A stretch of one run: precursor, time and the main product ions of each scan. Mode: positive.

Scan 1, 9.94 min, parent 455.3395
85.0283 (4);
121.0610 (3);
140.9861 (3);
165.0915 (9);
169.0145 (2);
173.0210 (100);
174.0231 (8);
175.0371 (4);
191.0360 (2);
205.1234 (3);
231.9030 (2);
237.0777 (2);
260.9408 (2);
305.2786 (3);
437.3011 (4);
438.3031 (3)

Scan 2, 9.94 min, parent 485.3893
93.0685 (12);
109.1026 (17);
121.1037 (13);
173.1354 (14);
174.0163 (31);
176.0312 (11);
187.0335 (11);
188.1492 (12);
192.0298 (35);
200.0736 (11);
202.0593 (27);
209.0805 (16);
232.0587 (20);
233.0623 (13);
315.1379 (12);
406.2723 (36);
434.2645 (21);
435.2745 (24);
438.2951 (11);
467.3469 (27);
483.3152 (16);
483.3797 (100)

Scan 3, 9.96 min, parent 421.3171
95.0868 (14);
108.0451 (10);
110.0619 (9);
135.1131 (9);
136.0382 (100);
137.0421 (25);
152.0352 (35);
153.0377 (12);
154.0484 (9);
177.0938 (10);
180.0308 (10);
204.0663 (12);
222.0773 (11);
232.0974 (14);
234.1088 (10);
246.1162 (10);
250.1092 (11);
313.2059 (10);
331.2120 (20);
332.2184 (9);
361.2623 (10);
419.3033 (14)

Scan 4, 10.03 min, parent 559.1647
100.0187 (40);
139.0408 (39);
223.0715 (47);
225.0481 (74);
280.2766 (49);
285.0223 (68);
287.0116 (40);
299.0626 (43);
301.0565 (100);
355.0638 (59);
357.0736 (68);
359.0667 (58);
362.0386 (44);
374.1042 (53);
474.2209 (57)

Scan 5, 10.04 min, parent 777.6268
166.0822 (2);
184.0735 (2);
307.2271 (2);
337.2705 (2);
361.2688 (6);
379.2878 (11);
421.2923 (100);
422.2986 (24);
423.3001 (3);
464.2786 (2)

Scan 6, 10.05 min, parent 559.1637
165.0897 (22);
223.0616 (77);
224.0567 (34);
225.0498 (85);
226.0466 (29);
227.0455 (40);
228.0360 (21);
281.0478 (19);
285.0123 (53);
286.0097 (37);
287.0042 (74);
289.0069 (17);
299.0607 (100);
300.0646 (32);
301.0586 (96);
302.0612 (47);
305.0215 (22);
355.0707 (20);
356.0689 (43);
357.0667 (97);
358.0645 (57);
373.0909 (36)

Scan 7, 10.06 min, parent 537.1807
167.0566 (10);
223.0626 (61);
224.0651 (13);
225.0431 (75);
226.0433 (15);
227.0238 (8);
266.9987 (22);
268.9832 (7);
281.0498 (17);
283.0326 (9);
285.0103 (100);
286.0098 (25);
287.0076 (14);
299.0629 (96);
300.0629 (14);
301.0606 (12);
303.0176 (27);
304.0243 (8);
355.0698 (98);
356.0685 (24);
357.0683 (25);
373.0915 (8)

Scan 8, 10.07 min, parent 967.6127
117.0698 (43);
213.0192 (43);
455.2187 (48);
549.2486 (46);
549.2773 (55);
711.3255 (100);
805.5095 (45);
827.4967 (47);
828.4886 (67);
906.4691 (51)

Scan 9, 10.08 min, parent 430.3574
79.0528 (3);
99.0389 (3);
120.0797 (100);
121.0838 (12);
131.0474 (3);
137.0977 (4);
146.1168 (3);
147.1221 (4);
148.9951 (2);
166.0416 (2);
166.0867 (27);
410.2637 (3);
428.3651 (3)

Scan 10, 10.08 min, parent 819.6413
130.0614 (4);
184.0730 (4);
189.0059 (5);
240.0705 (4);
250.2357 (4);
291.2151 (4);
365.2273 (11);
406.1030 (4);
418.2902 (7);
421.2953 (100);
422.2956 (24);
423.3071 (6);
437.1909 (13);
462.2514 (5)

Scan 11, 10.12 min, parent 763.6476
184.0733 (7);
250.1782 (4);
379.2827 (100);
380.2858 (26);
381.2881 (2);
407.3133 (47);
408.3159 (13)

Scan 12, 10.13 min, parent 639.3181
111.1165 (4);
281.1327 (3);
283.1186 (4);
465.2289 (14);
466.2257 (4);
479.2407 (3);
480.2481 (19);
481.2578 (7);
503.2502 (4);
504.2527 (4);
521.2507 (10);
522.2620 (3);
537.2462 (3);
565.2458 (100);
566.2504 (35);
567.2014 (4);
567.2513 (8);
579.2709 (6);
580.2628 (19);
581.2719 (11);
607.2634 (11);
608.2674 (4)

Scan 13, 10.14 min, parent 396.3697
81.0702 (8);
86.0958 (60);
87.0996 (12);
91.0543 (10);
107.0863 (8);
109.0803 (5);
109.0994 (8);
121.1030 (11);
132.1018 (100);
132.9789 (6);
133.0988 (10);
133.9749 (5);
135.1165 (29);
144.9783 (5);
162.9918 (8);
163.1476 (6);
174.9895 (5);
247.2412 (5);
340.2224 (6);
350.3491 (7)

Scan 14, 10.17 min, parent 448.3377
93.0672 (8);
95.0872 (20);
109.1004 (20);
129.0728 (8);
149.0959 (100);
150.1040 (15);
151.0791 (9);
151.0940 (13);
165.0926 (15);
181.1611 (9);
288.2720 (10);
305.2739 (11);
387.2868 (47);
388.2943 (15)

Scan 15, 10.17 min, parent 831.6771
387.2857 (3);
407.3136 (20);
408.3151 (6);
443.2742 (2);
444.2829 (3);
447.3082 (100);
448.3106 (27);
449.3136 (5)

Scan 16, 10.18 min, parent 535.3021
165.0947 (22);
256.2532 (19);
282.2791 (29);
311.2121 (36);
419.1992 (19);
422.2447 (19);
434.2370 (28);
435.2488 (50);
436.2552 (22);
437.2629 (21);
447.2162 (62);
448.2262 (33);
461.2296 (48);
462.2364 (33);
462.2761 (17);
463.2504 (25);
463.2906 (19);
507.2741 (100);
508.2364 (22);
508.2715 (33);
509.2826 (44);
533.3733 (33)

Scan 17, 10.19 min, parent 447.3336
93.0637 (7);
95.0860 (18);
107.0881 (18);
109.1014 (22);
119.0829 (8);
121.1010 (19);
133.1036 (9);
135.1177 (15);
147.1147 (12);
149.0955 (100);
149.1261 (10);
150.1034 (12);
161.1326 (9);
165.0896 (12);
191.1807 (7);
205.1205 (7);
305.2871 (9);
334.1962 (7);
384.2589 (7);
387.2875 (61);
388.2892 (20);
444.2781 (11)

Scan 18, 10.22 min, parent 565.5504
95.0853 (15);
97.1018 (12);
109.1011 (19);
111.1172 (10);
121.1003 (25);
123.1164 (12);
135.1170 (41);
139.1106 (18);
149.1324 (32);
153.1275 (17);
163.1479 (21);
167.1430 (15);
177.1642 (16);
181.1582 (11);
191.1814 (14);
195.1743 (10);
209.1900 (9);
247.2426 (68);
248.2461 (15);
265.2529 (100);
266.2558 (22);
529.4981 (13)

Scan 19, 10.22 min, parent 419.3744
109.0629 (6);
136.0480 (20);
137.0592 (100);
138.0655 (21);
150.0674 (7);
151.0749 (6);
152.0355 (9);
153.0577 (4);
161.0578 (5);
161.1348 (4);
163.0752 (7);
175.0713 (4);
177.0913 (86);
178.0941 (8);
191.0005 (5);
191.1066 (29);
203.0253 (4);
206.1310 (4);
255.2091 (6);
273.2198 (7);
400.3312 (18);
401.3365 (6)

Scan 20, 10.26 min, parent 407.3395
81.0672 (13);
93.0701 (14);
107.0851 (20);
108.0413 (10);
109.1002 (23);
121.1014 (13);
133.0983 (11);
135.1132 (12);
136.0383 (100);
137.0446 (11);
138.0542 (9);
154.0518 (21);
173.1281 (7);
175.1452 (12);
189.1637 (9);
290.1717 (7);
321.2120 (10);
339.2230 (35);
340.2268 (16);
357.2335 (11);
388.2936 (23);
405.3027 (49)

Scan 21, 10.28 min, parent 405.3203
81.0712 (12);
91.0539 (14);
93.0405 (15);
107.0781 (18);
108.0444 (22);
110.0571 (14);
133.1009 (12);
136.0381 (100);
150.9550 (20);
339.2225 (43);
357.2325 (17);
360.3281 (25);
389.2948 (16);
403.2780 (16)

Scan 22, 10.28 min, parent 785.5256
124.9989 (3);
184.0738 (100);
185.0764 (5);
307.2220 (3);
317.2132 (5);
401.3042 (12);
402.3061 (4);
403.2853 (8);
405.2981 (65);
406.2992 (11);
407.3159 (2);
491.2626 (21);
492.2639 (8);
535.2870 (10);
536.2924 (3);
783.4514 (3);
783.4792 (2)

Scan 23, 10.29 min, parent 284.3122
91.0553 (26);
93.0663 (82);
95.0842 (100);
97.0627 (46);
97.1027 (27);
102.0900 (37);
107.0852 (59);
109.0941 (43);
111.0795 (22);
111.1174 (25);
116.1067 (26);
121.0993 (35);
125.0949 (65);
135.1147 (94);
144.1339 (33);
153.1266 (33);
163.1496 (38);
174.8644 (24);
191.1820 (34);
203.8810 (21);
214.2267 (28);
228.8905 (26)

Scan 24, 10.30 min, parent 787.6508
125.0038 (2);
184.0735 (75);
185.0776 (4);
401.3031 (2);
402.3068 (3);
403.2807 (6);
405.2979 (100);
406.3031 (27);
407.3068 (5);
491.2659 (5);
535.2896 (3);
785.4813 (18)

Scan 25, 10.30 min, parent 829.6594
387.2945 (2);
405.3015 (7);
406.2947 (3);
447.3073 (100);
448.3142 (20);
449.3016 (2)

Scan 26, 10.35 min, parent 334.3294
93.0715 (29);
95.0851 (80);
98.0592 (56);
107.0842 (78);
109.1077 (32);
110.0613 (27);
126.0904 (32);
131.0833 (32);
135.1186 (30);
137.1320 (27);
142.1213 (38);
147.1147 (28);
149.1314 (51);
154.1241 (94);
166.1246 (100);
167.1279 (34);
180.1455 (28);
196.1692 (34);
210.1831 (31);
250.2192 (30);
261.2185 (33);
278.2505 (30)

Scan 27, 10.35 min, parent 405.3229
131.0829 (42);
137.0606 (55);
299.0628 (40);
323.2884 (38);
339.2232 (100);
357.2397 (33)

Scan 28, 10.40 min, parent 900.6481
215.1750 (7);
245.1513 (8);
309.2582 (33);
310.2621 (10);
337.2515 (21);
339.2708 (13);
355.2632 (72);
356.2683 (11);
357.2784 (38);
490.2977 (9);
492.3155 (8);
493.3077 (7);
508.3036 (100);
509.3048 (29);
510.3072 (7);
515.3712 (7);
526.3156 (8);
711.5438 (15);
712.5374 (9);
864.5681 (54);
865.5764 (27);
866.5804 (11)

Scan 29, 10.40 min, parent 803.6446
285.2453 (2);
361.2739 (4);
405.2981 (100);
406.2994 (30);
407.3022 (4);
421.2925 (90);
422.2970 (28);
423.3050 (3)

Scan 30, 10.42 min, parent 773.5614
119.0861 (12);
121.1001 (17);
123.1156 (10);
133.1002 (15);
135.1150 (11);
145.1006 (9);
147.1182 (24);
149.1339 (14);
161.1321 (20);
173.1328 (20);
241.1945 (21);
259.2071 (65);
260.2094 (15);
261.2193 (23);
333.2423 (50);
334.2486 (15);
335.2589 (86);
336.2599 (23);
593.4526 (9);
611.4700 (100);
612.4719 (44);
613.4753 (13)

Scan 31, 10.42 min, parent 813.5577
131.0860 (9);
135.0628 (5);
145.0518 (7);
147.1160 (8);
184.0739 (40);
185.0763 (8);
243.0834 (6);
261.2145 (9);
317.2062 (9);
333.2469 (6);
337.2756 (15);
406.2978 (7);
421.2908 (7);
431.2809 (8);
433.3387 (8);
519.2928 (100);
520.3042 (41);
521.3009 (8);
535.2176 (7);
535.2841 (62);
536.3024 (9);
651.4578 (8)

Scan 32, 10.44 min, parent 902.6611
154.0519 (2);
201.1650 (6);
236.0943 (6);
241.1976 (2);
243.2146 (3);
277.2102 (3);
290.1390 (3);
309.2591 (3);
321.2544 (3);
339.2688 (17);
340.2701 (4);
355.2623 (4);
357.2795 (15);
396.2154 (3);
405.2948 (8);
492.3131 (100);
493.3145 (34);
494.3182 (9);
508.3133 (4);
509.3000 (3);
864.5904 (3);
866.5881 (3)

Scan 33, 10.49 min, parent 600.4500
133.1016 (11);
145.1003 (13);
147.0797 (9);
151.0762 (9);
163.1114 (10);
165.0906 (47);
171.1162 (10);
181.1214 (12);
203.1431 (26);
207.1390 (9);
221.1539 (100);
222.1582 (12);
234.1593 (10);
247.1705 (17);
274.1915 (9);
287.2000 (12);
299.1994 (12);
313.2151 (10);
340.2399 (25);
352.2397 (13);
427.2847 (12);
440.2934 (17)

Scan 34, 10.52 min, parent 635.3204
181.1229 (6);
353.2317 (4);
474.2066 (8);
475.2087 (6);
489.2214 (4);
501.2220 (5);
519.2450 (5);
529.2305 (5);
547.2244 (8);
547.2720 (28);
548.2720 (7);
561.2500 (6);
575.1885 (5);
575.2648 (100);
576.2687 (39);
577.2792 (10);
579.2797 (7);
603.2664 (5);
607.2435 (5);
607.2921 (18);
608.2879 (7);
622.0262 (4)

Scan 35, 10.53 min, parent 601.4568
119.0848 (11);
145.1007 (15);
147.0802 (13);
151.0742 (10);
157.1004 (12);
159.1168 (13);
163.1116 (11);
165.0909 (56);
166.0933 (9);
171.1174 (10);
181.1225 (14);
183.1167 (11);
203.1432 (32);
221.1542 (100);
222.1576 (17);
247.1704 (15);
287.1999 (16);
299.2011 (10);
325.2176 (11);
340.2404 (26);
352.2417 (12);
440.2925 (16)

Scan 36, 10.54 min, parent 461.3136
119.0876 (6);
121.1024 (13);
137.0940 (6);
149.0990 (8);
164.0853 (5);
165.0913 (100);
166.0972 (15);
176.0848 (5);
185.0120 (5);
191.1079 (10);
205.1221 (10);
213.0473 (7);
217.1200 (8);
224.1022 (11);
225.1020 (8);
255.0670 (5);
401.2655 (18);
402.2711 (9)

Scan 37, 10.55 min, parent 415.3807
95.0846 (4);
107.0860 (2);
123.0795 (8);
145.0999 (2);
151.0755 (100);
152.0789 (12);
159.1176 (2);
161.1310 (13);
163.1108 (3);
165.0936 (2);
176.0801 (3);
177.0903 (12);
191.1075 (27);
192.1093 (3);
205.1219 (14);
206.1248 (2);
255.2101 (10);
273.2230 (13)

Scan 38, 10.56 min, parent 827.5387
107.0851 (11);
121.1049 (9);
311.2584 (14);
331.1913 (39);
381.3187 (8);
393.2980 (13);
447.3177 (11);
454.3427 (65);
455.3514 (16);
519.2338 (9);
519.2910 (100);
520.2996 (22);
531.2603 (9);
531.3511 (8);
549.2323 (15);
549.2704 (26);
703.4037 (10);
729.4171 (38);
730.4057 (13);
730.4415 (12);
809.4808 (96);
810.5002 (20)

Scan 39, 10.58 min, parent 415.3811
123.0807 (4);
151.0753 (100);
152.0791 (9);
161.1331 (3);
165.0912 (3);
176.0824 (2);
177.0906 (10);
191.1070 (30);
192.1108 (4);
205.1225 (7);
273.2234 (3)

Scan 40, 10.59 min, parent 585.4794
109.1005 (100);
121.1028 (35);
133.1014 (44);
135.1166 (42);
145.1007 (86);
147.1177 (67);
149.1336 (40);
157.1020 (41);
159.1179 (86);
161.1312 (37);
171.1198 (36);
173.1342 (50);
175.1465 (47);
185.1320 (46);
187.1478 (51);
215.1810 (36);
221.1544 (63);
261.2192 (38);
307.2240 (44);
335.2571 (41);
558.0167 (44);
567.4346 (42)

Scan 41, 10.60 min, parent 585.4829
109.1009 (100);
119.0846 (71);
121.1010 (57);
131.0848 (56);
133.1011 (94);
135.1172 (61);
145.1004 (75);
147.1168 (90);
157.1022 (61);
159.1174 (70);
171.1164 (47);
173.1334 (60);
175.1472 (49);
187.1498 (47);
197.1331 (46);
215.1810 (56);
221.1546 (73);
233.1908 (42);
261.2204 (59);
307.2279 (56);
335.2582 (48);
567.4391 (50)

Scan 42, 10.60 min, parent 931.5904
335.2597 (9);
347.0945 (7);
365.0980 (6);
405.1358 (9);
469.3386 (6);
519.2912 (6);
653.3132 (100);
654.3142 (26);
655.3183 (12);
681.3386 (43);
682.3514 (21);
683.3456 (7);
769.4807 (15);
770.4961 (9)

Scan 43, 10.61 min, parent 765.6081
135.1174 (4);
147.1157 (4);
163.1505 (3);
181.1243 (3);
201.1616 (3);
215.1762 (4);
221.1542 (3);
245.1564 (5);
247.1701 (5);
309.2566 (21);
310.2638 (6);
337.2533 (17);
338.2526 (4);
339.2668 (4);
355.2644 (72);
356.2683 (17);
357.2791 (100);
358.2834 (22);
373.2764 (11);
374.2755 (4);
729.5396 (11);
730.5510 (7)

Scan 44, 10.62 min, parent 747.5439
119.0873 (6);
121.1003 (7);
133.1023 (5);
135.1175 (7);
147.1170 (8);
149.1323 (6);
159.1161 (6);
161.1340 (7);
163.1495 (5);
195.1385 (6);
215.1801 (11);
229.1926 (5);
247.1674 (5);
259.2033 (5);
261.1835 (5);
307.2257 (32);
308.2336 (5);
335.2583 (20);
339.2688 (7);
357.2800 (100);
358.2866 (19);
585.4576 (5)

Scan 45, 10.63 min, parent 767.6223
135.1144 (3);
147.1158 (3);
195.1399 (3);
215.1796 (4);
221.1566 (3);
245.1574 (3);
247.1693 (3);
261.1883 (4);
309.2549 (9);
321.2596 (3);
337.2532 (9);
339.2708 (5);
355.2633 (38);
356.2694 (10);
357.2788 (100);
358.2833 (23);
359.2883 (3);
373.2748 (5);
374.2785 (3);
407.3152 (5);
729.5439 (7);
730.5428 (5)

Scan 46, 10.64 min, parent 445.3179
81.0338 (14);
93.0683 (42);
95.0830 (16);
121.0825 (14);
137.1056 (15);
137.1321 (13);
147.1150 (12);
149.0923 (16);
165.0904 (70);
193.1203 (14);
303.2559 (28);
341.8356 (17);
385.2736 (100);
386.2828 (30)

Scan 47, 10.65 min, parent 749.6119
93.0699 (6);
109.0987 (5);
119.0810 (4);
123.1180 (9);
135.1158 (7);
147.1166 (9);
149.1316 (7);
163.1492 (6);
171.1156 (5);
173.1387 (5);
175.1488 (9);
195.1384 (5);
203.1110 (5);
243.2116 (5);
275.1967 (6);
307.2292 (13);
335.2556 (10);
339.2731 (10);
357.2779 (100);
358.2748 (15);
359.2741 (4);
747.4708 (8)

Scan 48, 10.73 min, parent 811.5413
119.0832 (11);
123.0784 (10);
146.9805 (14);
184.0756 (100);
291.2021 (9);
301.2178 (10);
313.2644 (9);
315.1965 (48);
316.2000 (21);
382.3176 (9);
399.3275 (9);
497.3177 (16);
519.2930 (99);
520.2987 (23);
520.3437 (9);
521.2919 (9);
533.2730 (77);
534.2738 (16);
625.5115 (10);
808.5250 (18);
809.4970 (14);
809.5876 (15)

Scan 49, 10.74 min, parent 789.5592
119.0875 (2);
124.9988 (3);
131.0847 (3);
135.1183 (2);
147.1150 (3);
184.0734 (100);
185.0777 (9);
219.1754 (46);
220.1802 (7);
275.2000 (18);
276.2038 (3);
335.2604 (38);
336.2621 (9);
349.2381 (9);
350.2428 (3);
609.4506 (20);
610.4572 (10);
786.6005 (2);
787.1409 (5)

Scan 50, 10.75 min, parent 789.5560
105.0708 (6);
119.0846 (4);
133.1016 (5);
145.1014 (4);
159.1137 (3);
179.1434 (5);
184.0733 (100);
185.0771 (9);
201.1641 (4);
219.1747 (78);
220.1788 (16);
261.2213 (5);
275.2014 (37);
276.2073 (8);
335.2587 (68);
336.2628 (13);
337.2682 (3);
349.2368 (15);
350.2437 (4);
407.3123 (17);
609.4514 (31);
610.4559 (15)

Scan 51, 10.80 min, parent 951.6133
346.1498 (63);
450.0772 (56);
659.3666 (100);
695.3251 (99);
811.5120 (95)

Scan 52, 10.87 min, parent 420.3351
81.0337 (6);
87.0948 (4);
97.0980 (5);
108.0450 (14);
109.1005 (6);
110.0577 (11);
136.0137 (4);
136.0396 (100);
137.0442 (18);
154.0453 (13);
175.1456 (10);
194.1138 (4);
231.1227 (4);
292.1614 (4);
376.3215 (7);
402.2962 (12);
403.3034 (8)

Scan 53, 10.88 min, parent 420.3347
95.0862 (3);
108.0436 (18);
109.1019 (3);
110.0602 (10);
136.0383 (100);
137.0411 (8);
138.0536 (9);
154.0514 (13);
164.0337 (5);
206.0804 (5);
234.1113 (4);
267.2676 (5);
318.2077 (2);
376.3238 (5);
402.2998 (18);
403.3031 (5)

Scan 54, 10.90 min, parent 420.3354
108.0437 (11);
109.0489 (2);
109.1012 (3);
110.0590 (9);
136.0391 (100);
137.0425 (6);
138.0546 (4);
154.0499 (12);
164.0339 (2);
220.0975 (2);
234.1127 (3);
267.2669 (3);
376.3230 (4);
402.3003 (16);
403.3007 (3)

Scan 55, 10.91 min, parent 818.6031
121.1013 (5);
151.1476 (4);
184.0722 (8);
262.2574 (18);
263.2546 (8);
278.2454 (5);
280.2641 (10);
299.2581 (100);
300.2644 (15);
301.2722 (4);
360.2285 (14);
404.3144 (8);
415.3243 (8);
420.3114 (8);
422.3214 (20);
423.3242 (6);
434.2751 (6);
640.4662 (9);
641.4853 (7);
658.4802 (12);
659.4814 (8);
815.5172 (5)

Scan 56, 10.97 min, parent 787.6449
125.0193 (2);
184.0731 (92);
185.0777 (6);
313.2758 (5);
403.2863 (2);
405.2986 (100);
406.3006 (25);
407.3041 (5);
524.5015 (3)

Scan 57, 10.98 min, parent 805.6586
180.0965 (11);
184.0736 (6);
186.0769 (6);
204.0849 (5);
280.2629 (6);
297.1154 (5);
301.1555 (15);
313.2741 (5);
405.2989 (100);
406.3001 (35);
423.3058 (51);
424.3151 (13);
462.2058 (5);
486.2714 (5);
489.3268 (4);
497.2934 (4);
501.3004 (4);
504.2751 (6);
551.2864 (9);
789.4521 (7);
803.4957 (5);
803.5415 (6)

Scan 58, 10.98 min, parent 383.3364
95.0477 (42);
95.0878 (8);
96.0534 (3);
105.0650 (3);
107.0848 (7);
109.1018 (7);
113.0588 (100);
114.0668 (3);
305.2830 (28);
306.2841 (3);
323.2970 (15)

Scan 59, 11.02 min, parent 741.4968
107.0839 (4);
121.1056 (5);
127.0382 (7);
184.0708 (5);
277.1830 (8);
288.1005 (4);
306.2825 (15);
307.2234 (5);
307.2818 (6);
311.2545 (4);
337.2720 (5);
341.1533 (5);
361.2412 (4);
485.1780 (5);
491.2085 (6);
491.2612 (100);
492.2701 (25);
571.4783 (12);
585.4255 (4);
629.4331 (23);
630.4462 (8);
739.4947 (5)

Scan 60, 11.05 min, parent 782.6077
121.0986 (4);
126.0226 (6);
184.0732 (100);
201.1679 (4);
203.1802 (5);
208.0647 (7);
215.1794 (4);
225.1644 (3);
229.1662 (4);
229.1981 (3);
243.1717 (4);
321.2589 (6);
328.1555 (7);
339.2692 (14);
354.1709 (4);
423.3036 (12);
424.3089 (4);
464.2841 (69);
465.2915 (15);
466.2816 (5);
524.4993 (4);
659.4915 (4)

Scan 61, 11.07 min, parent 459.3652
93.0673 (3);
95.0861 (3);
119.0852 (4);
144.0818 (12);
222.0790 (5);
223.0863 (4);
224.0947 (100);
225.1025 (23);
226.1116 (3);
236.0967 (3);
237.1034 (22);
361.2287 (3);
431.3382 (4);
432.3554 (4)

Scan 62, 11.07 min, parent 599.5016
107.0865 (12);
119.0844 (15);
145.1018 (20);
147.0794 (28);
151.0728 (13);
157.1010 (13);
160.0903 (13);
163.1123 (18);
165.0924 (48);
171.1162 (19);
173.1315 (15);
197.1339 (15);
203.1418 (19);
207.1366 (22);
209.1372 (16);
221.1539 (100);
234.1608 (16);
247.1674 (20);
287.1968 (20);
352.2413 (15);
353.2408 (13);
440.2950 (13)

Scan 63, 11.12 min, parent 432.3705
103.0535 (11);
120.0802 (100);
121.0814 (7);
131.0499 (9);
149.0656 (9);
153.0374 (6);
165.0907 (10);
166.0844 (32);
167.0874 (5);
173.1378 (5);
384.3245 (5)

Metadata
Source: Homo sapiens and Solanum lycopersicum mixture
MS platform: maXis
Run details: serum percent: 0; material: mixture of human serum (NIST SRM 1950), human fecal extracts and tomato seedling extract; extract: 70/30 methanol/water, SPE Oasis HLB
Dataset: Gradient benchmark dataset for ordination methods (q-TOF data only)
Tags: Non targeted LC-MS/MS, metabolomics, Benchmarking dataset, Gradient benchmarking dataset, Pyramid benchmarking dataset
